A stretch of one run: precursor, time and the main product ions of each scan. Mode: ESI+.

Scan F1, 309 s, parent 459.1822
{"peaks": [[67.0534, 68], [79.0190, 58], [83.9998, 90], [84.9590, 40], [96.0531, 27], [98.9198, 21], [111.0096, 40], [118.0887, 66], [119.0832, 47], [120.0584, 29], [121.0530, 64], [130.0639, 37], [143.9980, 30], [147.0293, 36], [153.0474, 60], [158.0038, 24], [163.0705, 78], [179.1079, 36], [180.0415, 42], [183.0578, 44], [190.0479, 30], [195.0664, 100], [200.8832, 39], [203.8021, 81], [207.0960, 41], [213.0727, 22], [221.1174, 40], [224.9284, 23], [225.1383, 47], [238.1496, 21], [269.0968, 30], [281.0572, 31], [291.1384, 33], [340.7815, 68], [355.1353, 41], [362.8180, 39]]}

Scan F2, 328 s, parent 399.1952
{"peaks": [[55.0282, 18], [57.0342, 8], [65.0385, 9], [79.0551, 6], [83.0095, 5], [84.9620, 3], [89.9409, 2], [92.0505, 12], [101.9832, 4], [102.1272, 3], [108.0508, 6], [111.9990, 9], [117.0687, 7], [120.9541, 10], [121.0515, 5], [140.0683, 7], [144.9282, 4], [163.0718, 100], [164.0745, 15], [165.0972, 4], [177.0864, 9], [177.1031, 2], [180.0820, 3], [201.0707, 7], [209.0474, 2], [219.0911, 2], [254.8395, 3], [271.2803, 7], [281.7338, 3], [295.0858, 10], [296.2334, 8], [320.9993, 8], [325.1928, 2], [338.1234, 3], [339.1546, 4], [365.1328, 5]]}

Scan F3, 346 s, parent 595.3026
{"peaks": [[64.9773, 10], [70.0133, 11], [79.0193, 5], [81.0319, 2], [87.0040, 4], [89.0597, 5], [89.8651, 3], [90.9751, 5], [102.0325, 12], [102.1266, 4], [130.0047, 4], [151.0497, 5], [177.0883, 12], [195.0953, 2], [214.9160, 4], [249.1062, 55], [250.1099, 20], [261.1029, 3], [263.1185, 4], [291.0484, 3], [294.1302, 4], [323.3340, 7], [326.7208, 3], [337.1590, 100], [338.1578, 18], [339.1664, 5], [346.7592, 6], [357.8009, 3], [369.1850, 9], [398.6804, 2], [496.0805, 3], [566.7069, 4]]}

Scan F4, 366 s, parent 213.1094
{"peaks": [[55.9315, 3], [56.9642, 100], [62.9801, 13], [70.0127, 38], [71.0288, 5], [84.9603, 13], [88.9615, 9], [91.0510, 8], [96.9275, 41], [112.9231, 15], [120.9502, 19], [124.9365, 11], [130.0643, 14], [130.9339, 20], [131.0737, 15], [144.9964, 21], [145.0806, 3], [153.0664, 6], [170.9614, 7], [183.0199, 13]]}

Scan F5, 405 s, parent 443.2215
{"peaks": [[55.0146, 5], [69.0443, 11], [69.0686, 2], [72.9356, 3], [82.0398, 2], [83.0394, 4], [102.0325, 3], [109.0994, 2], [110.0198, 5], [113.9638, 3], [115.0858, 4], [118.0840, 2], [121.0488, 2], [123.0241, 3], [123.0669, 3], [128.9521, 5], [135.0662, 3], [136.0600, 4], [150.0773, 2], [173.0969, 4], [177.0872, 100], [178.0904, 6], [182.8597, 2], [185.0528, 3], [193.1192, 5], [207.0974, 10], [218.1898, 2], [221.1120, 4], [305.1024, 4], [337.1566, 3], [385.0794, 2]]}

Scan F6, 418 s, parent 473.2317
{"peaks": [[58.0630, 8], [64.9766, 33], [67.0554, 12], [67.0648, 4], [69.0438, 12], [72.0790, 29], [74.0331, 17], [80.9458, 12], [93.0676, 4], [93.9757, 19], [98.0056, 14], [99.0110, 32], [108.0452, 10], [109.0516, 16], [118.9356, 10], [123.0404, 29], [123.0665, 23], [137.0928, 21], [148.0174, 10], [148.9161, 8], [175.0600, 7], [177.0294, 5], [177.0876, 100], [177.1167, 6], [177.7844, 5], [178.0816, 15], [179.0957, 11], [208.1033, 13], [216.9948, 21], [273.1337, 7], [276.8314, 6], [290.8249, 16], [340.8996, 15], [341.8617, 7], [368.7622, 4], [384.8461, 12]]}

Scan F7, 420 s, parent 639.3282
{"peaks": [[57.0689, 5], [66.0326, 5], [102.0330, 5], [123.0402, 9], [165.0883, 94], [177.0884, 83], [178.0934, 7], [185.0531, 6], [195.0979, 29], [207.0992, 54], [208.1012, 10], [217.0800, 11], [229.0778, 7], [234.0947, 5], [249.1076, 39], [253.1368, 10], [261.1075, 26], [263.1200, 8], [281.1337, 10], [283.1496, 6], [293.1313, 29], [310.1469, 15], [325.1567, 6], [337.1581, 100], [338.1586, 14], [351.1757, 5], [369.1852, 41], [370.1872, 9], [381.1860, 7], [413.2100, 17], [414.2109, 5], [426.1685, 5], [534.2472, 11], [535.2527, 6], [575.2717, 6], [639.3275, 5]]}

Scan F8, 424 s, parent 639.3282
{"peaks": [[96.9240, 12], [102.0326, 42], [136.0604, 11], [140.0688, 9], [158.9629, 34], [159.0462, 11], [165.0901, 45], [166.0859, 19], [174.0902, 12], [177.0870, 38], [180.1328, 58], [188.0569, 8], [188.9149, 34], [195.0722, 11], [195.8881, 20], [207.0937, 35], [215.9847, 39], [222.0904, 14], [241.1431, 11], [259.8574, 26], [261.0976, 14], [293.1375, 36], [294.1484, 16], [295.1392, 10], [312.1363, 11], [324.1187, 9], [332.1395, 9], [337.1572, 100], [338.1574, 17], [369.1855, 38], [370.1866, 12], [382.1442, 17], [457.0892, 13], [458.2042, 9], [472.2188, 17], [535.2457, 21]]}

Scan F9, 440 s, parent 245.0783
{"peaks": [[51.9387, 4], [53.9369, 2], [56.9641, 100], [58.9613, 6], [70.0651, 15], [78.9515, 8], [83.0131, 3], [84.0456, 3], [84.9581, 18], [85.9449, 9], [91.0524, 3], [94.9794, 5], [96.9276, 3], [98.9095, 5], [100.9227, 5], [116.9227, 2], [117.0003, 4], [131.0852, 3], [132.0305, 7], [142.9186, 9], [144.9200, 2], [158.0792, 2], [159.0110, 3], [161.0219, 6], [167.9330, 6], [171.8627, 3], [173.0278, 2], [185.0587, 3], [242.0888, 2]]}

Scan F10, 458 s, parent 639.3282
{"peaks": [[119.0835, 3], [173.0544, 2], [186.0522, 5], [187.0689, 5], [211.9938, 3], [234.9305, 14], [249.1044, 3], [254.9589, 11], [259.8514, 4], [261.1029, 7], [263.1191, 19], [293.1319, 100], [293.2542, 5], [294.1364, 38], [303.9008, 2], [305.1294, 9], [313.0247, 2], [322.8858, 7], [325.0430, 11], [325.1563, 8], [328.9921, 10], [337.1573, 42], [338.1578, 17], [351.0455, 13], [357.0780, 3], [366.1168, 4], [411.8043, 3], [422.3708, 5], [474.7862, 12], [480.8369, 14], [505.1876, 3], [582.1545, 6], [623.4772, 3]]}

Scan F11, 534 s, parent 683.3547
{"peaks": [[177.0856, 2], [337.1584, 100], [338.1604, 16], [339.1623, 3], [369.1853, 11]]}

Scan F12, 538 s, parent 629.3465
{"peaks": [[82.9433, 3], [92.0307, 3], [121.0263, 4], [121.0495, 4], [177.0877, 100], [178.0891, 15], [182.0998, 2], [183.0618, 2], [193.1140, 2], [207.0973, 30], [208.1017, 4], [253.1398, 5], [364.4448, 3], [404.9885, 2], [430.8032, 2]]}

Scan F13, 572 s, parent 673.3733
{"peaks": [[177.0882, 100], [178.0904, 14], [207.0986, 27], [208.1004, 3], [253.1398, 3]]}

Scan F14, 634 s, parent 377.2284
{"peaks": [[77.0363, 77], [80.9473, 64], [84.9589, 60], [90.9454, 34], [108.0438, 57], [110.9767, 91], [121.0863, 33], [122.9693, 20], [126.9460, 22], [134.0951, 24], [136.1193, 96], [141.0662, 43], [144.9958, 32], [155.0029, 32], [165.8703, 39], [169.0753, 88], [170.0763, 69], [179.0522, 27], [208.1107, 35], [213.0583, 31], [223.0459, 63], [228.0895, 45], [232.0347, 52], [253.0306, 48], [257.1346, 60], [258.8727, 22], [274.0422, 43], [293.1051, 51], [295.0199, 84], [297.1135, 23], [304.2972, 58], [306.0477, 45], [319.1945, 100], [341.0255, 86], [348.1392, 41], [361.1046, 63]]}

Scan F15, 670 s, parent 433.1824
{"peaks": [[80.0470, 3], [108.0429, 3], [162.9449, 2], [195.9474, 2], [209.9660, 6], [215.0737, 3], [222.9732, 100], [223.9764, 10], [224.9686, 6], [225.9705, 2], [237.9953, 12], [240.9836, 9], [242.9770, 3], [258.9945, 3], [287.1666, 3], [351.1297, 41], [352.1308, 11], [369.1380, 2]]}

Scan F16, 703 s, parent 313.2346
{"peaks": [[51.9383, 73], [55.0175, 85], [55.0535, 70], [56.9633, 99], [57.0690, 64], [57.9321, 63], [58.0283, 81], [58.0650, 46], [59.0756, 81], [70.0121, 74], [71.0670, 100], [84.0796, 37], [84.9582, 74], [91.0528, 47], [93.0572, 86], [102.1272, 88], [112.8971, 56], [116.9563, 60], [116.9715, 51], [119.0459, 40], [121.8835, 62], [140.1053, 60], [165.0681, 51], [172.0125, 48], [173.9844, 45], [178.0769, 62], [179.9051, 81], [183.0854, 42], [194.0697, 61], [195.0466, 39], [195.0759, 51], [206.9260, 40], [213.0789, 48], [232.0718, 53], [256.0988, 42], [288.0788, 45]]}

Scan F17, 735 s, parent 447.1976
{"peaks": [[56.9642, 3], [159.0112, 3], [187.0419, 3], [209.9649, 6], [222.9734, 100], [223.9777, 8], [224.9691, 8], [237.9964, 12], [239.0021, 2], [240.9831, 3], [301.1815, 3], [365.1438, 43], [366.1494, 8], [367.1422, 5], [383.1569, 4]]}

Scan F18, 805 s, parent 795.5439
{"peaks": [[795.5430, 100]]}

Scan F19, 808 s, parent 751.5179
{"peaks": [[569.3113, 1], [751.5174, 100]]}

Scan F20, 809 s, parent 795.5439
{"peaks": [[56.9633, 1], [102.0327, 1], [155.0677, 1], [315.1768, 1], [326.9825, 1], [752.1516, 1], [795.5432, 100]]}

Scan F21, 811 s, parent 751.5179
{"peaks": [[569.3135, 1], [751.5170, 100]]}

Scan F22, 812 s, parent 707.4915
{"peaks": [[525.2861, 1], [707.4910, 100]]}

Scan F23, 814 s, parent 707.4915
{"peaks": [[525.2853, 1], [707.4910, 100]]}

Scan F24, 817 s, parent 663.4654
{"peaks": [[57.0694, 1], [383.1400, 1], [439.2021, 1], [481.2603, 2], [482.2629, 1], [495.2628, 1], [663.4650, 100]]}

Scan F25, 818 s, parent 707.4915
{"peaks": [[187.0154, 1], [302.2792, 1], [404.3384, 1], [525.2852, 1], [707.4905, 100]]}

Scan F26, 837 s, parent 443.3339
{"peaks": [[68.0221, 18], [80.9477, 8], [92.0478, 12], [103.0150, 8], [103.0536, 16], [104.0299, 17], [107.0594, 6], [108.0435, 20], [109.0474, 7], [111.0393, 15], [112.0465, 19], [112.0747, 13], [127.1186, 6], [134.9714, 8], [144.9247, 13], [148.0601, 7], [150.9704, 11], [199.1427, 6], [205.0995, 8], [214.9152, 10], [215.1293, 6], [248.1281, 9], [253.0140, 7], [261.1318, 100], [262.1328, 15], [265.1521, 6], [279.7726, 11], [280.1375, 7], [295.0855, 7], [297.7878, 18], [312.1335, 10], [323.2214, 6], [338.1047, 6], [351.2979, 13], [370.0593, 11], [443.3315, 99]]}

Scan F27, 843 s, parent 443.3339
{"peaks": [[55.0536, 25], [71.0845, 76], [80.9473, 37], [84.9597, 33], [90.9743, 93], [93.0533, 45], [97.0644, 35], [101.0691, 53], [107.0471, 22], [111.0833, 43], [114.9159, 43], [122.9745, 49], [123.0828, 33], [166.0909, 18], [174.0164, 28], [174.9399, 21], [178.9974, 85], [198.0900, 54], [205.1045, 20], [205.1142, 20], [217.0526, 42], [223.0967, 20], [229.0878, 25], [239.0793, 37], [257.2015, 23], [258.1112, 22], [259.1196, 49], [271.1660, 31], [273.1163, 28], [276.1358, 23], [285.0901, 40], [297.8274, 35], [307.1288, 23], [315.2806, 29], [365.1463, 48], [443.3345, 100]]}

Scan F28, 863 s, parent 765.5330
{"peaks": [[102.1276, 1], [569.3099, 1], [765.5322, 100]]}

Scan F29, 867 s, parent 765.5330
{"peaks": [[102.1275, 2], [765.5323, 100]]}

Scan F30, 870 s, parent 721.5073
{"peaks": [[525.2860, 1], [721.5065, 100]]}

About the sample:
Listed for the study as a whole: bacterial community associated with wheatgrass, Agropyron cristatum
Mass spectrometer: Agilent iFunnel 6550 Q-ToF LC/MS System
Preparation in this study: Agilent Eclipse C18 column (1.8 um, 2.1x50 mm), water/acetonitrile gradient with 0.1% formic acid, 2-98% in 18 min, 0.4 mL/min; Agilent 6550 Q-ToF, positive mode MS/MS.
Study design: Time-course study of the metabolic stability of control and wheatgrass-associated mixed microbial cultures.
Material: mixed microbial culture
Data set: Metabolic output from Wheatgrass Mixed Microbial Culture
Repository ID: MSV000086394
